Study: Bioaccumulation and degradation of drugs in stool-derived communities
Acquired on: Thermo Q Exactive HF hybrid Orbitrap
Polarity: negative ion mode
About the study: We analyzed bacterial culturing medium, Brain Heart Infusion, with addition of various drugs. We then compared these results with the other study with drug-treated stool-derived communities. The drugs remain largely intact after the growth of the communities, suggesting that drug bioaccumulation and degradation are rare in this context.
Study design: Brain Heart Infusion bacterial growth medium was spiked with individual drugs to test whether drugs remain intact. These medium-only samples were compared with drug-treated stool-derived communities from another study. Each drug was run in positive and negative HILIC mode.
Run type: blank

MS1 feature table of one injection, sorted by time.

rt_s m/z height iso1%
21 335.8914 1.1e5 -
21 165.0745 9.9e4 -
21 482.7895 9.7e4 -
21 146.9698 9.3e4 -
21 145.9299 7.7e4 -
21 92.0061 7.6e4 -
21 91.0183 7.3e4 -
21 124.0396 7.0e4 -
21 294.8309 6.8e4 -
21 194.9050 5.7e4 -
21 135.0099 5.6e4 -
21 439.8074 5.5e4 -
21 298.9428 5.4e4 -
21 303.8617 5.3e4 -
21 89.0043 5.0e4 -
21 103.0392 4.5e4 -
21 225.0614 3.9e4 -
21 196.9210 3.8e4 -
21 347.8725 3.8e4 -
21 88.0031 3.8e4 -
21 325.8623 3.7e4 -
21 223.9084 3.6e4 -
21 248.8870 3.4e4 -
21 340.8358 2.0e5 -
21 334.8638 1.2e5 -
21 276.0179 8.3e4 -
21 191.9279 8.1e4 -
21 340.8540 7.6e4 -
21 404.8464 6.4e4 -
21 233.9706 6.0e4 -
21 128.0709 5.4e4 -
21 137.0349 4.7e4 -
21 376.8127 4.7e4 -
21 126.0189 4.2e4 -
21 112.0032 4.0e4 -
21 319.8566 3.8e4 -
21 238.9153 3.8e4 -
21 93.0070 3.4e4 -
21 201.1241 2.9e4 -
22 228.0698 1.6e5 -
